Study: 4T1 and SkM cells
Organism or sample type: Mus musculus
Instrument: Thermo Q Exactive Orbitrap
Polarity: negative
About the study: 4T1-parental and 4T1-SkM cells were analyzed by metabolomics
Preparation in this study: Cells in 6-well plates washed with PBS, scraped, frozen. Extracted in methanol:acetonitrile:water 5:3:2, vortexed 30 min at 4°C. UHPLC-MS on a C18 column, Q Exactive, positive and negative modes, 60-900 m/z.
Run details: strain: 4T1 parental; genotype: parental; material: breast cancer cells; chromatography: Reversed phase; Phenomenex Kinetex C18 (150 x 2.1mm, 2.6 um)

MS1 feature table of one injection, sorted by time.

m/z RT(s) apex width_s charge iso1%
635.475 153 1.3e4 1 - -
804.576 153 8.8e3 28 - -
689.582 153 5.9e3 11 - -
224.803 153 4.8e3 31 - -
226.801 153 4.4e3 16 - -
806.589 153 3.5e3 7 - -
399.227 153 3.4e3 19 - -
129.037 153 3.2e3 2 - -
145.032 153 2.8e3 6 - -
266.152 153 2.8e3 12 - -
107.035 154 3.8e4 2 - -
273.207 154 1.3e4 2 - -
323.190 154 9.9e3 1 - -
144.066 154 4.4e3 30 - -
409.271 154 3.6e3 4 - -
156.066 154 3.5e3 4 - -
405.287 154 3.4e3 9 - -
110.991 154 3.0e3 5 - -
301.238 154 2.9e3 5 - -
329.249 154 3.1e4 2 - -
341.270 154 2.5e4 2 - -
299.259 154 1.1e4 3 - -
546.266 154 2.6e3 4 - -
419.319 155 6.6e3 15 - -
248.960 155 5.0e3 14 - -
859.690 155 4.8e3 10 - -
551.362 155 4.5e3 5 - -
503.210 155 4.4e3 10 - -
157.991 155 4.3e3 3 - -
780.572 155 3.8e3 25 - -
128.958 155 3.6e3 41 - -
215.051 155 3.2e3 16 - -
166.017 155 3.0e3 3 - -
178.880 155 2.8e3 6 - -
223.020 155 2.8e3 6 - -
431.320 155 2.6e3 3 - -
353.199 155 2.5e3 4 - -
664.491 155 2.4e3 3 - -
583.513 155 1.9e4 3 1 44
142.974 155 5.2e3 33 - -
160.911 155 3.2e3 7 - -
171.011 155 3.0e3 4 - -
375.495 155 2.8e3 5 - -
162.019 156 3.2e3 13 - -
170.943 156 2.3e3 2 - -
92.024 156 3.0e4 2 - -
90.008 156 2.0e4 2 - -
118.040 156 1.6e4 2 - -
466.309 156 5.4e3 19 - -
80.915 156 3.7e3 3 - -
155.082 156 3.0e3 5 - -
156.004 156 2.7e3 4 - -
525.310 156 2.6e3 5 - -
141.066 156 2.6e3 2 - -
297.244 157 1.9e4 2 - -
104.952 157 1.3e4 11 - -
239.060 157 9.2e3 2 - -
99.924 157 7.8e3 8 - -
299.223 157 5.6e3 3 - -
184.915 157 4.4e3 27 - -
87.044 157 2.7e3 6 - -
166.993 157 2.2e3 4 - -
171.019 158 3.8e3 17 - -
279.233 159 1.0e5 2 1 20
641.091 159 1.2e4 2 - -
609.529 159 1.1e4 2 - -
213.089 159 7.1e3 3 - -
161.082 159 6.3e3 4 - -
778.560 159 3.7e3 24 - -
185.082 159 3.1e3 8 - -
181.036 159 3.0e3 10 - -
337.234 159 2.7e3 6 - -
107.035 159 1.0e5 2 - -
131.035 159 8.9e4 1 - -
145.051 159 6.7e4 2 - -
133.051 159 5.5e4 2 - -
91.029 159 5.4e4 2 - -
116.024 159 5.3e4 1 - -
109.039 159 5.3e4 2 - -
108.019 159 5.2e4 3 - -
130.040 159 4.7e4 2 - -
122.035 159 4.6e4 2 - -
93.008 159 4.5e4 1 - -
117.019 159 4.5e4 2 - -
104.024 159 4.2e4 3 - -
132.056 159 3.8e4 2 - -
524.278 159 3.7e4 6 1 33
118.040 159 3.4e4 2 - -
120.055 159 3.4e4 2 - -
120.019 159 3.4e4 4 - -
99.019 159 3.3e4 2 - -
147.030 159 3.1e4 2 - -
157.051 159 3.1e4 2 - -
134.035 159 3.0e4 2 - -
121.051 159 2.7e4 2 - -
110.035 159 2.6e4 2 - -
95.024 159 2.6e4 2 - -
124.050 159 2.5e4 2 - -
147.067 159 2.4e4 2 - -
107.024 159 2.3e4 2 - -
155.035 159 2.2e4 2 - -
65.013 159 2.2e4 3 - -
159.067 159 2.2e4 2 - -
136.050 159 2.0e4 2 - -
186.078 159 1.9e4 2 - -
172.062 159 1.9e4 2 - -
69.008 159 1.8e4 2 - -
148.051 159 1.8e4 2 - -
163.062 159 1.8e4 2 - -
132.019 159 1.7e4 4 - -
611.383 159 1.6e4 39 - -
143.035 159 1.6e4 2 - -
159.030 159 1.6e4 2 - -
82.040 159 1.6e4 2 - -
82.028 159 1.5e4 2 - -
68.013 159 1.5e4 2 - -
145.014 159 1.5e4 4 - -
171.067 159 1.5e4 2 - -
138.066 159 1.5e4 2 - -
124.014 159 1.4e4 5 - -
158.046 159 1.3e4 2 - -
123.055 159 1.3e4 3 - -
146.035 159 1.3e4 2 - -
198.078 159 1.2e4 2 - -
105.044 159 1.2e4 2 - -
96.055 159 1.2e4 4 - -
111.019 159 1.1e4 2 - -
161.046 159 1.1e4 3 - -
182.046 159 1.1e4 2 - -
119.024 159 1.0e4 2 - -
130.027 159 9.9e3 4 - -
378.304 159 9.7e3 50 - -
144.056 159 9.6e3 3 - -
134.071 159 9.2e3 2 - -
175.062 159 9.1e3 4 - -
160.062 159 8.6e3 2 - -
96.008 159 8.4e3 2 - -
138.030 159 8.3e3 3 - -
393.286 159 7.8e3 15 - -
177.077 159 7.2e3 2 - -
108.055 159 7.1e3 3 - -
121.039 159 6.2e3 2 - -
174.078 159 6.1e3 1 - -
127.050 159 5.6e3 8 - -
162.066 159 5.4e3 5 - -
178.061 159 5.3e3 4 - -
200.094 159 5.3e3 10 - -
225.089 159 4.7e3 5 - -
194.048 159 4.7e3 16 - -
205.072 159 4.6e3 4 - -
188.093 159 4.2e3 3 - -
198.931 159 3.5e3 21 - -
165.040 159 3.4e3 7 - -
124.006 159 3.2e3 7 - -
240.100 159 3.1e3 5 - -
548.425 159 2.7e3 9 - -
332.175 159 2.7e3 3 - -
241.217 160 1.0e5 2 1 15
118.931 160 2.3e4 5 - -
819.596 160 6.9e3 5 1 36
450.296 160 5.5e3 4 - -
389.098 160 2.7e3 6 - -
375.095 160 2.2e3 5 - -
187.072 160 1.8e3 8 - -
401.291 160 5.6e4 2 1 19
415.307 160 4.8e4 2 1 23
391.262 160 2.9e4 2 - -
393.259 160 6.7e3 2 - -
344.979 160 4.4e3 18 - -
171.040 160 3.0e3 7 - -
419.301 160 2.8e3 17 - -
794.548 161 5.0e3 9 - -
299.044 161 3.6e3 9 - -
411.251 161 2.6e3 7 - -
818.593 162 1.0e4 27 - -
157.024 162 3.9e3 31 - -
199.133 162 3.8e3 15 - -
418.300 162 3.7e3 10 - -
551.362 162 3.5e3 4 - -
99.007 162 3.1e3 3 - -
561.438 162 2.3e3 4 - -
136.890 162 8.9e4 12 - -
365.248 162 6.2e4 2 - -
367.245 162 1.7e4 2 - -
132.899 162 1.4e4 17 - -
299.259 162 9.5e3 3 - -
144.040 162 2.8e3 9 - -
305.249 163 2.3e4 2 - -
287.223 163 6.0e3 2 - -
459.327 163 3.5e3 26 - -
571.513 163 2.8e4 3 1 32
118.931 163 2.5e4 3 - -
337.205 163 7.0e3 3 - -
189.016 163 2.7e3 9 - -
128.034 164 3.2e4 32 - -
832.608 164 9.7e3 25 - -
429.213 164 8.1e3 13 - -
612.331 164 4.3e3 38 - -
154.946 164 3.9e3 6 - -
150.001 164 3.3e3 32 - -
